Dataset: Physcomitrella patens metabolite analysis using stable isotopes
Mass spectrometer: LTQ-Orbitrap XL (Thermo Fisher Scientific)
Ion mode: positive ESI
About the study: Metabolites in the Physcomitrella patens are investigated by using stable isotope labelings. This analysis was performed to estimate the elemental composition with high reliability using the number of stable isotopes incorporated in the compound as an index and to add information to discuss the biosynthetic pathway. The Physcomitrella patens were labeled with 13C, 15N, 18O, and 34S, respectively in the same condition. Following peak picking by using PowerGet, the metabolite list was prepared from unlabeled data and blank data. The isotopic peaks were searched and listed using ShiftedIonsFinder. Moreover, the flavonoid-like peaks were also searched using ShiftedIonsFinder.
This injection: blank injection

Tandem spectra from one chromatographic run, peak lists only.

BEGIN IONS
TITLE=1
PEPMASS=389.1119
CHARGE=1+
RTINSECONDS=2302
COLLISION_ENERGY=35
133.018 2
135.083 3
135.963 2
137.072 2
149.019 10
166.846 6
223.136 4
280.957 2
297.057 100
325.028 3
343.167 4
371.129 15
END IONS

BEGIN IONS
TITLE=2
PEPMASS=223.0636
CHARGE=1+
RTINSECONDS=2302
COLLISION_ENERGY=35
207.069 100
209.097 9
END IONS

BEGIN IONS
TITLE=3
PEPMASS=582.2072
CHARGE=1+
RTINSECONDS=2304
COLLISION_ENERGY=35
223.125 4
281.213 2
297.073 2
355.121 11
356.199 3
371.002 100
372.049 14
518.939 9
519.962 2
END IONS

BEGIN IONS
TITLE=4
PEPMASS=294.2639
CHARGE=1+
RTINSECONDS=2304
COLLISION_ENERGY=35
249.083 100
END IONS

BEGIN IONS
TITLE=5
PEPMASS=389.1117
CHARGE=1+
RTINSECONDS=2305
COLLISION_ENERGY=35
135.005 5
149.070 10
166.852 5
223.156 8
281.031 4
296.886 100
307.299 2
325.189 7
326.123 2
342.910 5
344.178 3
347.788 3
370.377 5
371.085 14
END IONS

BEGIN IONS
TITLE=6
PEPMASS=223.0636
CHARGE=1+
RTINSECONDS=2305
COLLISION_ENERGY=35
207.070 100
209.041 10
END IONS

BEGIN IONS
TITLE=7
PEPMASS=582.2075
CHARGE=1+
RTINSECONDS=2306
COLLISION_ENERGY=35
207.089 2
223.194 3
355.115 13
356.093 3
370.976 100
372.021 15
518.784 13
520.036 3
536.257 2
END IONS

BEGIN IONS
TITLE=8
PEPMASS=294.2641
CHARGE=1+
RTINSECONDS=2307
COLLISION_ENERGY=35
249.094 100
END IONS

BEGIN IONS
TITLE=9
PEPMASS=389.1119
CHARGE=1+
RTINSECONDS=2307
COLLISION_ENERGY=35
133.072 3
135.103 3
136.131 3
149.088 7
167.144 3
223.086 5
281.007 4
296.951 100
325.011 6
326.209 3
343.093 5
344.048 2
371.178 17
END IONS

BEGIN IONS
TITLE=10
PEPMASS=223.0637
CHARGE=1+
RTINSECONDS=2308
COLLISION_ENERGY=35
207.128 100
209.004 10
END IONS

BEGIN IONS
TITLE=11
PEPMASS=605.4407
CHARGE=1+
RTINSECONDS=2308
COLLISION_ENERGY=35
209.884 4
227.195 8
262.907 3
307.205 21
330.230 4
348.252 6
351.862 8
369.214 3
389.308 11
395.464 11
440.116 5
452.391 41
480.109 67
488.346 7
489.170 6
501.199 4
512.493 4
531.624 3
535.928 8
541.060 21
542.155 15
559.372 100
560.222 16
563.952 15
564.649 6
569.179 5
588.126 15
600.173 4
END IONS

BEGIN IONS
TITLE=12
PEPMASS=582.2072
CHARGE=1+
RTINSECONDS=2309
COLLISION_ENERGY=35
207.130 2
223.021 4
297.086 2
355.039 13
370.972 100
372.079 15
518.345 4
518.999 10
519.848 2
END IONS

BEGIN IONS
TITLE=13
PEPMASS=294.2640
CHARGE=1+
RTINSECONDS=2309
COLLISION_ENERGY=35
172.948 2
249.143 100
END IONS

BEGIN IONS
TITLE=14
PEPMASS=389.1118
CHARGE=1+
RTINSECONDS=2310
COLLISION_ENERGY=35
133.086 3
135.125 6
136.160 2
149.123 13
151.066 2
167.028 6
223.168 6
281.098 5
297.008 100
325.164 4
326.156 3
343.256 5
344.079 2
370.869 19
END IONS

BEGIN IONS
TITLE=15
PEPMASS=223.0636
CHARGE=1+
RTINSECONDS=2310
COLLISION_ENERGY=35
207.126 100
209.086 9
END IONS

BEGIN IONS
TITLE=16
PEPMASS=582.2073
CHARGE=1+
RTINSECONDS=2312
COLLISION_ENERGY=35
223.106 4
281.159 2
355.081 11
356.167 2
370.983 100
372.029 15
518.865 11
519.782 2
END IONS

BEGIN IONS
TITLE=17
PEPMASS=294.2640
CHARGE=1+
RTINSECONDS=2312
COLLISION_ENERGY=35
249.056 100
END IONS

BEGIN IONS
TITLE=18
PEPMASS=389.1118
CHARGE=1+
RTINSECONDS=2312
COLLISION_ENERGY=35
132.997 2
135.097 6
136.070 3
149.059 14
166.962 11
223.077 4
258.044 2
281.132 2
296.998 100
325.083 6
326.135 2
342.985 6
344.074 3
370.939 22
END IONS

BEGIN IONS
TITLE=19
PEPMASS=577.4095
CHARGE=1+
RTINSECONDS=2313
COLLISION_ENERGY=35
267.835 13
286.981 11
291.211 12
309.074 18
323.188 16
378.348 27
402.151 11
409.251 17
414.307 13
436.847 16
444.214 11
451.781 25
452.491 80
459.263 11
479.543 19
495.880 26
497.846 18
508.167 20
514.230 10
530.759 80
531.500 91
532.219 83
532.937 14
535.936 37
541.767 59
545.630 19
548.438 18
559.314 100
END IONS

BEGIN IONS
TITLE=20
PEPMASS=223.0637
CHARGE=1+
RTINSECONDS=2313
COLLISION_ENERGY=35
207.103 100
209.029 10
END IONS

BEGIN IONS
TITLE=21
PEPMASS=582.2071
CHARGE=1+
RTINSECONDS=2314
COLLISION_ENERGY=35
223.089 5
355.095 12
356.180 3
370.956 100
371.950 13
518.380 4
519.017 8
536.340 2
END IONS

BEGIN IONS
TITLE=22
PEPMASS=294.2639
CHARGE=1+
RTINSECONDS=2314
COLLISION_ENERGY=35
173.120 2
249.098 100
END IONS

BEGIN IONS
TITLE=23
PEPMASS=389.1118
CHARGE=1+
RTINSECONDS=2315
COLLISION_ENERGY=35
135.045 5
136.096 3
149.055 13
167.118 2
222.977 5
281.168 3
297.094 100
343.120 6
344.228 6
347.756 3
370.458 3
371.162 20
END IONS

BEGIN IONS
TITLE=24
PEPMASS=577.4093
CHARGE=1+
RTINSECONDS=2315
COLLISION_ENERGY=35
228.025 7
240.303 9
247.235 7
278.720 18
293.767 8
332.717 9
360.674 12
367.029 11
382.989 9
430.134 7
444.984 8
452.385 97
491.315 9
496.178 10
531.010 58
531.892 100
532.531 8
534.903 16
535.694 18
536.425 20
541.220 16
542.059 22
548.450 12
553.673 10
558.996 50
559.838 21
560.535 10
567.925 10
END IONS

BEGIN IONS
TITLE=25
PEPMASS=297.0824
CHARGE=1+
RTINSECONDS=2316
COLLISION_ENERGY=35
279.237 2
281.100 100
END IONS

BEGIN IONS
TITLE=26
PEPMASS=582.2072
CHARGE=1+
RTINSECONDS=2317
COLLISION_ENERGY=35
207.139 2
223.124 4
281.119 2
355.094 12
356.099 3
371.012 100
371.954 14
444.837 3
518.852 13
END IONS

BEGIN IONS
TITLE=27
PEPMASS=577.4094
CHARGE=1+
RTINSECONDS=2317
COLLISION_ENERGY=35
235.101 11
258.936 9
277.045 10
278.155 18
294.223 13
296.292 9
306.185 10
308.720 10
383.051 13
434.864 8
449.976 9
450.827 10
452.442 52
466.376 8
471.223 9
475.212 8
513.454 8
514.248 19
517.013 9
531.045 56
532.036 100
534.423 27
536.165 16
541.127 19
559.487 47
560.215 11
568.618 11
577.416 10
END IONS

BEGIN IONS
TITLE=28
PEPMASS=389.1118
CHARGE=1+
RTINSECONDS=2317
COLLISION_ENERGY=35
135.031 3
136.175 3
149.073 12
150.965 2
166.925 9
223.033 6
281.059 3
296.982 100
325.114 7
343.112 6
347.795 5
370.947 14
END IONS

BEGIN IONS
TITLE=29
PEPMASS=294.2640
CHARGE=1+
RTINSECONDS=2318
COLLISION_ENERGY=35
249.166 100
END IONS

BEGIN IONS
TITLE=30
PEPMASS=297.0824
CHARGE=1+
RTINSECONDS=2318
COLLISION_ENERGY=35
281.118 100
END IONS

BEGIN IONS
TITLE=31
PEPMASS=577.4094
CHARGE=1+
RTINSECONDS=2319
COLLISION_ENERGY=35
452.280 39
513.072 2
529.979 3
531.162 25
531.966 100
558.422 3
559.459 3
END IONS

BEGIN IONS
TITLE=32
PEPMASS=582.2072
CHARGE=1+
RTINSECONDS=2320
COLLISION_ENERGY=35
207.185 3
223.224 5
296.928 2
355.145 21
370.988 100
503.215 2
518.821 13
535.824 3
END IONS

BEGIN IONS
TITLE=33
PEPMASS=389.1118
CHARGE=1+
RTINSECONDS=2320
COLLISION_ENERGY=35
133.161 4
135.156 6
136.097 3
137.075 3
149.131 13
167.089 6
223.154 9
281.263 2
296.934 100
325.180 8
326.171 3
343.205 6
347.903 2
371.139 17
END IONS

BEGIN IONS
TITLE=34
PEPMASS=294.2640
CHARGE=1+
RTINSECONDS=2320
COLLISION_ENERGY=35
249.077 100
END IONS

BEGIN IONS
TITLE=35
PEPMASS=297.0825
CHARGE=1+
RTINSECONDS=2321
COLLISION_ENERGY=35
279.149 2
281.074 100
END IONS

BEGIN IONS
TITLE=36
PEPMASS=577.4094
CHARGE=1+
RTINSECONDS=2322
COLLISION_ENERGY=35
452.312 43
495.210 3
512.984 2
530.277 4
531.019 10
531.927 100
559.157 2
END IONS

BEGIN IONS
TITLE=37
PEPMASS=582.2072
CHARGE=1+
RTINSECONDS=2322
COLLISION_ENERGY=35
207.144 2
223.101 4
296.995 2
355.143 18
370.940 100
518.810 15
536.334 2
END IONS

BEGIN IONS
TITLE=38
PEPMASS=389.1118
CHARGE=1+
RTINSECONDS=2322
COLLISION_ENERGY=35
135.019 3
136.068 4
137.144 3
149.046 12
166.989 7
223.052 8
281.129 5
296.961 100
325.081 5
326.190 4
342.903 6
344.094 4
347.927 3
370.975 21
379.977 2
END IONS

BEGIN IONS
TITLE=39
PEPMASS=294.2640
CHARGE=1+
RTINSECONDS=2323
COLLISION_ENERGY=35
249.100 100
END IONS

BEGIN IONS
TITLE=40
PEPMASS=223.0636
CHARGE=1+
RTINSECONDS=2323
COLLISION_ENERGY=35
207.085 100
209.065 9
END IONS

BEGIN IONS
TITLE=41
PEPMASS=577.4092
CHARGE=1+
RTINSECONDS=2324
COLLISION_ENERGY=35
452.395 40
530.283 5
531.132 14
531.900 100
558.325 3
560.124 2
END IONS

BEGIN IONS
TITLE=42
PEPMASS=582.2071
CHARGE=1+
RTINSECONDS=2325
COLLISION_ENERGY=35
207.147 3
223.162 5
355.079 16
370.953 100
518.856 13
END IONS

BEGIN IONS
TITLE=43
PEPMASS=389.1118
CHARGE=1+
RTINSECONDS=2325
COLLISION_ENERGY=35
132.939 2
135.134 6
149.143 11
166.934 8
223.135 8
281.201 5
296.926 100
325.056 3
326.315 4
343.092 7
344.071 3
371.106 16
END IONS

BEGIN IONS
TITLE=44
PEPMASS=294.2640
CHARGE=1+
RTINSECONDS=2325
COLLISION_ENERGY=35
249.055 100
END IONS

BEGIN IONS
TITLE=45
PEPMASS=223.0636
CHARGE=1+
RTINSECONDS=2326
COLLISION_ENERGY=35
207.078 100
209.036 9
END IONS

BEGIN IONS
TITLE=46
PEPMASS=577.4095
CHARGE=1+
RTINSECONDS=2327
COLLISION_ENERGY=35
452.334 42
529.928 5
531.166 25
531.977 100
557.888 2
559.221 4
END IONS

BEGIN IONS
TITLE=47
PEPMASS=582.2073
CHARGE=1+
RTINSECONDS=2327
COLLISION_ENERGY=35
223.050 3
281.184 2
355.143 15
371.001 100
444.938 2
518.787 10
END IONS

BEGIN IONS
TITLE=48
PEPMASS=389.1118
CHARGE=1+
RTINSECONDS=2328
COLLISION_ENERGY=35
133.118 2
135.096 3
149.071 13
166.840 7
223.114 6
281.131 3
296.933 100
325.173 4
326.300 4
342.916 4
371.017 17
END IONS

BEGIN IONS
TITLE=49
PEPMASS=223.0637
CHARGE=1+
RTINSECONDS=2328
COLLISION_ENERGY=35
207.036 100
209.155 8
END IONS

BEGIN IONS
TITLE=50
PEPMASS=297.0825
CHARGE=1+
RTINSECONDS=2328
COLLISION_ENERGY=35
279.291 3
281.083 100
END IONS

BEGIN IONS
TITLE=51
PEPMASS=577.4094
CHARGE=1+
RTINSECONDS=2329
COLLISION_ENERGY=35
452.365 47
496.297 3
513.330 2
530.072 4
531.145 25
531.996 100
559.300 2
END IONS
